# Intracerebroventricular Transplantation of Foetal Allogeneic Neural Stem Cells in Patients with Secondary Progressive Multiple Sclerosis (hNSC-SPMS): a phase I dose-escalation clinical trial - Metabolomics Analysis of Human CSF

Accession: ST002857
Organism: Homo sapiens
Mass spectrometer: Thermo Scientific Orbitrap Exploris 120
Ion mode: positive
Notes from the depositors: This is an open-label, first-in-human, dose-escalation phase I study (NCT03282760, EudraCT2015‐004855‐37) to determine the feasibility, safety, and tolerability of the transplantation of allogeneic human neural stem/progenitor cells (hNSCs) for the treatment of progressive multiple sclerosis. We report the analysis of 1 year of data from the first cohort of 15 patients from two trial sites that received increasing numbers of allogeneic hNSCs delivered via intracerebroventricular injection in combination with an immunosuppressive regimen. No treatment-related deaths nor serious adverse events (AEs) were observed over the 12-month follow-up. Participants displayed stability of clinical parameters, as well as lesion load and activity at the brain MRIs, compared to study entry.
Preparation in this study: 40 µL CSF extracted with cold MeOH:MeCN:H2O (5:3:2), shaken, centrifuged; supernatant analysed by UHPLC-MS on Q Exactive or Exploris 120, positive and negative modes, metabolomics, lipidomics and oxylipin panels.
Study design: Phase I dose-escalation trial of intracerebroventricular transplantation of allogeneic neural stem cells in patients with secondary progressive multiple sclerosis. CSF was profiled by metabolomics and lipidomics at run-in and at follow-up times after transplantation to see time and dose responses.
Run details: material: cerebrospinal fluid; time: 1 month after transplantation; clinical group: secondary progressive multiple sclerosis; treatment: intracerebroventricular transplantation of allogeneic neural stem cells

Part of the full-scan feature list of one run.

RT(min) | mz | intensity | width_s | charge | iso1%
1.35 | 255.2319 | 2.0e5 | 67 | - | -
1.35 | 367.1501 | 9.7e4 | 12 | - | -
1.35 | 114.0735 | 1.1e5 | 53 | - | -
1.37 | 283.2632 | 1.6e5 | 66 | - | -
1.38 | 99.0138 | 1.6e5 | 2 | - | -
1.40 | 84.0809 | 1.0e5 | 15 | - | -
1.41 | 355.0699 | 8.7e4 | 66 | - | -
1.41 | 281.2475 | 8.1e4 | 61 | - | -
1.41 | 114.9717 | 1.7e5 | 51 | - | -
1.42 | 99.0138 | 1.6e5 | 2 | - | -
1.43 | 70.0125 | 1.7e5 | 48 | - | -
1.43 | 465.1271 | 1.2e5 | 59 | - | -
1.43 | 101.5089 | 1.0e5 | 58 | - | -
1.44 | 171.9930 | 4.9e5 | 47 | - | -
1.44 | 141.9586 | 3.6e5 | 58 | - | -
1.44 | 158.0029 | 3.5e5 | 50 | - | -
1.44 | 256.2635 | 1.2e5 | 66 | - | -
1.45 | 130.9665 | 3.7e5 | 44 | - | -
1.45 | 182.9851 | 3.5e5 | 59 | - | -
1.45 | 149.9529 | 1.3e5 | 51 | - | -
1.45 | 131.9744 | 1.0e5 | 53 | - | -
1.46 | 113.9639 | 3.8e5 | 53 | - | -
1.46 | 446.1196 | 1.4e5 | 67 | - | -
1.46 | 186.9809 | 8.0e4 | 58 | - | -
1.46 | 120.0809 | 4.7e5 | 13 | - | -
1.46 | 115.9643 | 1.0e5 | 53 | - | -
1.47 | 148.9770 | 3.6e5 | 44 | - | -
1.48 | 90.0085 | 8.4e4 | 2 | - | -
1.48 | 100.0759 | 2.9e5 | 33 | - | -
1.50 | 79.0179 | 2.4e5 | 51 | - | -
1.51 | 90.0085 | 9.7e4 | 2 | - | -
1.52 | 223.9884 | 1.8e5 | 53 | - | -
1.55 | 90.0084 | 8.8e4 | 1 | - | -
1.56 | 200.9722 | 1.5e5 | 53 | - | -
1.56 | 184.9855 | 2.1e5 | 58 | - | -
1.58 | 90.0085 | 8.1e4 | 5 | - | -
1.59 | 159.9647 | 1.0e5 | 42 | - | -
1.60 | 99.0139 | 1.5e5 | 5 | - | -
1.61 | 100.0141 | 1.1e5 | 57 | - | -
1.64 | 99.0139 | 1.3e5 | 3 | - | -
1.64 | 155.0791 | 8.4e4 | 6 | - | -
1.69 | 103.0392 | 1.5e5 | 52 | - | -
1.71 | 99.0138 | 1.4e5 | 2 | - | -
1.71 | 204.9668 | 1.3e5 | 37 | - | -
1.72 | 194.1176 | 1.2e5 | 2 | - | -
1.73 | 176.9719 | 6.0e5 | 45 | - | -
1.73 | 292.3757 | 1.1e5 | 35 | - | -
1.73 | 303.8838 | 2.4e5 | 16 | - | -
1.74 | 199.9879 | 3.7e5 | 43 | - | -
1.74 | 247.1665 | 1.3e5 | 1 | - | -
1.74 | 252.0727 | 2.2e5 | 1 | - | -
1.74 | 275.8888 | 1.3e5 | 23 | - | -
1.75 | 220.1180 | 8.4e4 | 2 | - | -
1.75 | 232.1544 | 2.5e5 | 1 | - | -
1.76 | 219.1068 | 5.5e5 | 1 | - | -
1.76 | 217.1046 | 1.7e5 | 1 | - | -
1.76 | 173.1284 | 1.5e5 | 1 | - | -
1.77 | 413.1417 | 3.9e5 | 1 | - | -
1.77 | 149.9560 | 3.4e5 | 14 | - | -
1.77 | 247.1289 | 1.8e5 | 1 | - | -
1.77 | 157.0835 | 1.2e5 | 3 | - | -
1.77 | 110.5219 | 9.2e4 | 4 | - | -
1.77 | 123.9645 | 9.0e4 | 2 | - | -
1.77 | 136.1122 | 8.3e4 | 2 | - | -
1.78 | 261.1308 | 3.3e5 | 1 | - | -
1.78 | 239.1489 | 2.4e5 | 1 | - | -
1.78 | 121.9663 | 1.6e5 | 3 | - | -
1.78 | 703.3563 | 1.5e5 | 1 | - | -
1.78 | 146.1176 | 1.1e5 | 1 | - | -
1.78 | 258.2177 | 8.5e4 | 1 | - | -
1.78 | 152.1070 | 2.3e5 | 1 | - | -
1.78 | 880.4358 | 1.8e5 | 1 | - | -
1.78 | 880.6028 | 1.8e5 | 1 | - | -
1.78 | 159.0474 | 1.2e5 | 1 | - | -
1.78 | 159.0917 | 9.3e4 | 1 | - | -
1.79 | 181.0720 | 8.5e5 | 1 | 1 | 8
1.79 | 425.2148 | 8.2e5 | 18 | 1 | 21
1.79 | 261.1445 | 2.6e5 | 1 | - | -
1.79 | 154.9903 | 2.5e5 | 51 | - | -
1.79 | 140.0683 | 2.0e5 | 13 | - | -
1.79 | 190.9793 | 1.3e5 | 41 | - | -
1.79 | 559.1316 | 1.1e5 | 6 | 1 | 43
1.79 | 192.9762 | 8.3e4 | 37 | - | -
1.79 | 156.1019 | 8.2e4 | 2 | - | -
1.79 | 195.1128 | 4.7e5 | 1 | - | -
1.79 | 231.1203 | 4.2e5 | 1 | - | -
1.79 | 130.1592 | 4.1e5 | 2 | 1 | 9
1.79 | 305.1571 | 2.1e5 | 1 | - | -
1.79 | 244.1543 | 1.8e5 | 1 | - | -
1.79 | 283.1752 | 1.3e5 | 1 | - | -
1.79 | 300.2017 | 9.8e4 | 1 | - | -
1.79 | 209.1383 | 9.0e4 | 1 | - | -
1.79 | 163.0342 | 1.9e5 | 1 | - | -
1.79 | 183.0991 | 1.7e5 | 1 | - | -
1.79 | 295.1289 | 1.6e5 | 1 | - | -
1.79 | 344.2279 | 1.4e5 | 1 | - | -
1.79 | 158.0964 | 1.2e5 | 1 | - | -
1.79 | 259.0138 | 1.1e5 | 1 | - | -
1.79 | 364.2231 | 1.0e5 | 1 | - | -
1.79 | 349.1833 | 9.9e4 | 1 | - | -
